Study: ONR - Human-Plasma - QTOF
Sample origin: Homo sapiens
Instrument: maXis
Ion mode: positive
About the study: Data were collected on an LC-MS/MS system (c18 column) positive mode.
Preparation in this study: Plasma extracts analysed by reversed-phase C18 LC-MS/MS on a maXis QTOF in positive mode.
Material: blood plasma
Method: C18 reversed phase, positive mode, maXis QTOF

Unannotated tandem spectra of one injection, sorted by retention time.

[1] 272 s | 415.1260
intense, >25%: 415.126. moderate, 5-25%: 379.149. faint, <5%: 295.199, 331.216, 343.172, 373.199, 380.156, 381.153.

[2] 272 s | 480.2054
intense, >25%: 135.080, 173.096, 209.117, 478.281. moderate, 5-25%: 191.108, 207.083, 210.120, 251.125, 332.227, 359.144.

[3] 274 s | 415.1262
intense, >25%: 415.126. moderate, 5-25%: 379.149. faint, <5%: 228.033, 246.043, 343.173, 380.153, 381.149.

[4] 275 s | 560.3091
intense, >25%: 560.308. moderate, 5-25%: 387.213. faint, <5%: 133.087, 149.132, 166.088, 199.022, 329.209, 347.219, 388.224, 557.287.

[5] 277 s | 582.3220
intense, >25%: 582.321. moderate, 5-25%: 579.311. faint, <5%: 89.060, 133.084, 144.080, 166.091, 177.111, 265.158, 558.018, 579.806.

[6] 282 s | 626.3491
intense, >25%: 623.031, 624.033. moderate, 5-25%: 541.010, 626.349. faint, <5%: 477.989, 478.994, 540.009, 542.010, 559.018, 622.026.

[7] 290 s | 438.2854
intense, >25%: 274.217, 290.213, 438.285. moderate, 5-25%: 111.075, 197.084, 275.231, 292.230, 436.264.

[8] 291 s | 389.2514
intense, >25%: 389.252. moderate, 5-25%: 119.051, 135.080, 149.022, 157.057, 162.052, 209.115, 217.043, 387.107, 387.233.

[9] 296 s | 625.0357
intense, >25%: 622.029. moderate, 5-25%: 540.006, 623.032. faint, <5%: 393.970, 415.972, 455.988, 475.993, 477.990, 541.008, 558.016.

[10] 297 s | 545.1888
intense, >25%: 545.189. moderate, 5-25%: 509.216. faint, <5%: 133.086, 510.215, 511.193, 543.281.

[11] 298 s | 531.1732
intense, >25%: 531.173. moderate, 5-25%: 353.233, 354.230, 495.193, 529.267. faint, <5%: 459.225, 497.196.

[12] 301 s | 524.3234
intense, >25%: 524.321. moderate, 5-25%: 360.252, 361.258, 378.267, 492.290, 493.295, 522.341. faint, <5%: 233.071, 328.232, 346.245.

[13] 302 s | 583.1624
intense, >25%: 581.166, 583.164. moderate, 5-25%: 545.190, 547.192. faint, <5%: 475.992, 546.190, 548.183, 549.178, 558.018, 581.334.

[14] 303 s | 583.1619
intense, >25%: 581.166, 583.163. moderate, 5-25%: 545.192, 547.188. faint, <5%: 363.153, 509.213, 546.191, 549.178, 558.015.

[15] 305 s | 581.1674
intense, >25%: 581.164. moderate, 5-25%: 545.190, 547.190. faint, <5%: 216.864, 228.970, 253.198, 271.208, 363.152, 509.214, 546.193.

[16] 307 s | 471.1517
intense, >25%: 471.153. moderate, 5-25%: 435.179. faint, <5%: 142.936, 164.918, 216.122, 399.197, 436.184, 437.173.

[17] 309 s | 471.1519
intense, >25%: 471.153. moderate, 5-25%: 435.174. faint, <5%: 79.003, 140.072, 164.920, 290.209, 437.174, 469.232, 469.325.

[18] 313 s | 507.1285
intense, >25%: 507.129. moderate, 5-25%: 471.152. faint, <5%: 435.175, 472.154, 473.151, 474.150, 475.149.

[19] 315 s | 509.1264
intense, >25%: 507.129, 509.126. moderate, 5-25%: 471.150, 473.153. faint, <5%: 435.174, 472.156, 474.149.

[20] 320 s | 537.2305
intense, >25%: 359.255. moderate, 5-25%: 199.020, 360.259, 361.232, 535.289. faint, <5%: 113.966, 136.920, 283.242, 361.261, 377.264.

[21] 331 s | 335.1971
intense, >25%: 105.070, 335.197. moderate, 5-25%: 106.075, 229.122, 231.135, 243.136. faint, <5%: 79.052, 103.052, 313.206, 331.211.

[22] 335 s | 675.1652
intense, >25%: 673.169, 675.166. moderate, 5-25%: 637.190. faint, <5%: 501.337, 638.205, 639.192.

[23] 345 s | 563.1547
intense, >25%: 563.156. moderate, 5-25%: 527.183. faint, <5%: 491.204, 528.175, 529.191, 530.173.

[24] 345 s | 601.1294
intense, >25%: 599.132, 601.126. moderate, 5-25%: 135.000, 297.120, 563.154, 565.154, 599.296.

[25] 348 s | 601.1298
intense, >25%: 599.131, 601.129. moderate, 5-25%: 563.153, 565.155. faint, <5%: 383.120, 527.178, 529.169, 564.160, 566.154, 567.154.

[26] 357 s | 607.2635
intense, >25%: 607.266. faint, <5%: 80.948, 97.990, 321.110, 460.249.

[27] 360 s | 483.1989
intense, >25%: 483.198. moderate, 5-25%: 481.278. faint, <5%: 165.128, 307.197.

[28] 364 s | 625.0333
intense, >25%: 622.029. moderate, 5-25%: 540.006, 623.031. faint, <5%: 393.971, 413.976, 415.973, 455.987, 475.993, 477.989, 558.016.

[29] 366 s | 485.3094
intense, >25%: 485.308. moderate, 5-25%: 121.104, 453.144, 483.289.

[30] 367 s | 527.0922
intense, >25%: 525.095, 527.092. moderate, 5-25%: 491.117. faint, <5%: 111.042, 382.119, 489.121, 490.116, 492.125, 493.113, 525.270.

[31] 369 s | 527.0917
intense, >25%: 525.096, 527.093. moderate, 5-25%: 107.088, 489.118, 491.110. faint, <5%: 109.102, 490.112, 492.121.

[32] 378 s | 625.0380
intense, >25%: 622.029. moderate, 5-25%: 540.006, 623.032. faint, <5%: 393.972, 415.973, 455.987, 475.994, 477.990, 541.009, 558.017.

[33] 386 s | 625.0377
intense, >25%: 622.029. moderate, 5-25%: 540.006, 623.032. faint, <5%: 393.971, 413.977, 415.974, 455.986, 475.995, 477.989, 558.016.

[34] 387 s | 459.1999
intense, >25%: 459.198. faint, <5%: 331.146.

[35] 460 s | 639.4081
intense, >25%: 639.408. faint, <5%: 353.262.

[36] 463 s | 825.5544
intense, >25%: 825.554. faint, <5%: 823.541.

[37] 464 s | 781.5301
intense, >25%: 781.529.

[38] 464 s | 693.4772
intense, >25%: 693.477. faint, <5%: 693.371.

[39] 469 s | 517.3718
intense, >25%: 517.373. moderate, 5-25%: 446.234. faint, <5%: 343.224, 440.217, 447.241, 482.217.

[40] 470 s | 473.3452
intense, >25%: 140.037, 473.345. faint, <5%: 95.086, 141.037, 305.159, 399.183.

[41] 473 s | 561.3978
intense, >25%: 561.396. faint, <5%: 315.191, 317.204, 385.175, 559.402.

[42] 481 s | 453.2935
intense, >25%: 453.291. moderate, 5-25%: 80.948, 391.315, 450.281.

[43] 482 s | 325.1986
intense, >25%: 186.221, 325.199. moderate, 5-25%: 81.070, 184.204.

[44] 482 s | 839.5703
intense, >25%: 839.570. faint, <5%: 343.220.

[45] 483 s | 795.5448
intense, >25%: 795.544. faint, <5%: 795.386.

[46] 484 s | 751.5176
intense, >25%: 751.517.

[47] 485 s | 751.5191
intense, >25%: 751.518. faint, <5%: 751.416.

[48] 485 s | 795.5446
intense, >25%: 795.545. faint, <5%: 218.927, 793.501.

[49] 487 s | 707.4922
intense, >25%: 707.491. faint, <5%: 343.227.

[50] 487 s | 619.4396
intense, >25%: 477.989, 540.006, 619.439. moderate, 5-25%: 331.954, 393.970, 413.978, 415.972, 455.987, 475.992, 558.017.

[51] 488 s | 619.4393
intense, >25%: 540.006, 619.440. moderate, 5-25%: 393.972, 413.976, 415.972, 455.987, 475.994, 477.989, 541.010, 558.016.

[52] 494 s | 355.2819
intense, >25%: 355.281. moderate, 5-25%: 230.139. faint, <5%: 77.006, 148.087, 353.191.

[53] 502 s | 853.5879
intense, >25%: 853.587. faint, <5%: 140.069, 256.825, 319.936, 531.260.

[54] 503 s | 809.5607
intense, >25%: 809.560. faint, <5%: 807.505.

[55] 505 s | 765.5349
intense, >25%: 765.534. faint, <5%: 133.086.

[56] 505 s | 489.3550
intense, >25%: 489.355. moderate, 5-25%: 263.047, 319.108, 375.173, 376.179, 487.339. faint, <5%: 82.945, 97.065, 256.821, 431.234.

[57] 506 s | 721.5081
intense, >25%: 721.508.

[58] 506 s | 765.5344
intense, >25%: 765.536. faint, <5%: 763.610.

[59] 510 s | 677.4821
intense, >25%: 677.482. faint, <5%: 353.263, 557.347.

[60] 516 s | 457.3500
intense, >25%: 457.350. moderate, 5-25%: 343.222. faint, <5%: 109.102.

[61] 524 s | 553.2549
intense, >25%: 553.256. moderate, 5-25%: 419.182, 550.627, 551.635. faint, <5%: 140.072, 258.817, 420.190, 551.350.

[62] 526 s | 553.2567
intense, >25%: 550.628, 553.254. moderate, 5-25%: 128.952, 361.231, 419.173, 551.633. faint, <5%: 198.864, 362.241.

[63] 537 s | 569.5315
intense, >25%: 569.533. moderate, 5-25%: 317.250, 551.523, 552.525. faint, <5%: 131.088, 140.069, 147.083, 295.280, 331.307, 553.530.

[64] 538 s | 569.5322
intense, >25%: 569.532. moderate, 5-25%: 317.250, 551.518. faint, <5%: 117.035, 117.074, 131.088, 331.299, 552.531, 566.630, 567.361.

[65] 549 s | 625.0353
intense, >25%: 622.029. moderate, 5-25%: 540.006, 623.032. faint, <5%: 393.970, 415.973, 455.989, 475.995, 477.990, 541.009, 558.018.

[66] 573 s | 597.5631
intense, >25%: 597.563. moderate, 5-25%: 99.062, 184.893, 579.556, 580.559, 595.329, 595.389. faint, <5%: 313.297, 335.190, 430.172.

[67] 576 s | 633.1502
intense, >25%: 633.149. moderate, 5-25%: 357.066. faint, <5%: 223.063, 225.062, 285.010, 355.067, 356.072, 358.072, 359.068, 361.026.

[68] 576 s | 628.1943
intense, >25%: 223.063, 266.998, 285.009, 299.062, 355.071, 356.069. moderate, 5-25%: 225.043, 281.051, 359.029, 371.100.

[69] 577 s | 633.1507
intense, >25%: 633.148. moderate, 5-25%: 223.062, 355.069, 357.065. faint, <5%: 224.062, 225.064, 267.000, 287.005, 311.297, 356.074.

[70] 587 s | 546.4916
intense, >25%: 546.490. moderate, 5-25%: 109.099, 184.889, 284.813, 298.346, 528.485, 529.471.

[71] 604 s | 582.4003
intense, >25%: 582.402. moderate, 5-25%: 80.948, 242.842, 558.015. faint, <5%: 184.885.

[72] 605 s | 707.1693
intense, >25%: 707.168. faint, <5%: 223.063, 225.060, 285.009, 299.064, 301.062, 355.069, 356.067, 357.068, 361.027.

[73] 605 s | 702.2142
intense, >25%: 223.063, 299.063, 341.016, 355.070, 356.070, 359.031. moderate, 5-25%: 281.050, 357.068, 371.102, 429.088.

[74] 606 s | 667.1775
intense, >25%: 149.044, 225.042, 239.096, 285.008, 341.018, 342.018, 355.068, 359.029, 360.031, 429.088.

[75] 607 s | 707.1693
intense, >25%: 707.169. moderate, 5-25%: 355.070, 357.068. faint, <5%: 223.065, 281.051, 301.056, 343.017, 356.069, 358.069, 361.028.

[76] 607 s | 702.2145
intense, >25%: 223.064, 299.063, 355.069, 356.073, 357.067, 371.100. moderate, 5-25%: 281.053, 341.019, 359.030, 429.090.

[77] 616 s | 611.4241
intense, >25%: 611.424. moderate, 5-25%: 184.888, 283.262, 284.813. faint, <5%: 107.964, 162.904, 223.063.

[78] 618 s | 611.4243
intense, >25%: 611.423. moderate, 5-25%: 80.947, 184.887, 266.998, 283.260, 355.070, 609.338. faint, <5%: 181.085, 237.105, 609.624.

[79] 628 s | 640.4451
intense, >25%: 640.444. moderate, 5-25%: 283.265, 284.818, 311.299. faint, <5%: 80.947, 138.907, 267.005, 306.817.

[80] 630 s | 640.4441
intense, >25%: 640.443. moderate, 5-25%: 80.947, 190.900, 283.271. faint, <5%: 184.886, 285.816, 311.292.

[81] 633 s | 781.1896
intense, >25%: 781.189. moderate, 5-25%: 223.063, 355.070, 356.071, 357.069, 358.067, 373.098. faint, <5%: 299.063, 429.090, 431.086.

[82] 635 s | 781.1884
intense, >25%: 781.188. moderate, 5-25%: 223.063, 281.049, 355.070, 356.070, 357.067, 361.026. faint, <5%: 299.065, 358.066, 359.028.

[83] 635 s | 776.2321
intense, >25%: 223.063, 281.050, 299.062, 341.017, 355.070, 356.073, 359.031, 371.102, 429.088. moderate, 5-25%: 357.069.

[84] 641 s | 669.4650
intense, >25%: 669.467. moderate, 5-25%: 162.906, 184.889, 284.813, 285.815, 311.295, 341.019. faint, <5%: 277.183, 283.266, 667.406.

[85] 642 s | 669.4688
intense, >25%: 669.467. moderate, 5-25%: 284.813, 311.295. faint, <5%: 190.899.

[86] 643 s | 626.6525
intense, >25%: 623.034, 624.032. moderate, 5-25%: 478.991, 541.009, 542.010, 625.036. faint, <5%: 190.902, 540.005, 559.019, 622.027.

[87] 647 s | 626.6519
intense, >25%: 623.032, 624.034. moderate, 5-25%: 190.901, 541.013, 542.013, 625.039. faint, <5%: 456.989, 540.006, 559.019, 622.030.

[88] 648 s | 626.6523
intense, >25%: 623.032, 624.034. moderate, 5-25%: 190.901, 541.009, 542.008, 622.028, 625.036. faint, <5%: 456.993, 479.996, 540.006.

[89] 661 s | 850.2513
intense, >25%: 355.069, 356.072, 371.102, 429.088. moderate, 5-25%: 223.063, 281.051, 299.060, 357.068, 359.029, 445.120.

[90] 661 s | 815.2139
intense, >25%: 221.083, 239.096, 281.051, 299.061, 355.070, 356.070, 359.029. moderate, 5-25%: 149.043, 357.067, 415.041.

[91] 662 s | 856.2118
intense, >25%: 355.070, 357.068, 856.206. moderate, 5-25%: 223.065, 299.065, 356.069, 358.069, 359.031, 371.100, 373.098.

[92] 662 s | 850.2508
intense, >25%: 299.062, 355.070, 356.071, 359.029, 371.102. moderate, 5-25%: 223.064, 281.050, 341.016, 357.068, 429.086.

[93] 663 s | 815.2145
intense, >25%: 221.085, 239.095, 281.051, 299.060, 355.070, 356.071. moderate, 5-25%: 167.055, 300.065, 357.066, 359.028.

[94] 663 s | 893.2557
intense, >25%: 281.049, 355.069, 356.068, 359.029, 429.088. moderate, 5-25%: 149.043, 223.062, 299.064, 357.070, 371.100.

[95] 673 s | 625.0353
intense, >25%: 622.029. moderate, 5-25%: 540.006, 623.031. faint, <5%: 393.971, 413.977, 455.989, 475.994, 477.990, 541.008, 558.017.

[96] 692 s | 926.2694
intense, >25%: 299.061, 355.071, 356.071, 357.069, 359.027, 371.102, 429.090. moderate, 5-25%: 281.050, 341.015, 430.088.

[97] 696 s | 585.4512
intense, >25%: 585.449. moderate, 5-25%: 137.057, 190.901, 529.389, 558.014. faint, <5%: 80.947, 123.042, 213.111, 582.501, 583.356.

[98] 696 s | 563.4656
intense, >25%: 209.119, 237.113, 282.278, 310.312, 560.516, 561.395. moderate, 5-25%: 210.122, 238.114, 299.302, 327.333.

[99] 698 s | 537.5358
intense, >25%: 282.279, 283.282. moderate, 5-25%: 82.946, 237.111, 280.265, 281.296, 299.307, 318.791, 371.174, 535.305.

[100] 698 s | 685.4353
intense, >25%: 685.437. moderate, 5-25%: 180.870, 181.084, 190.901, 683.432.
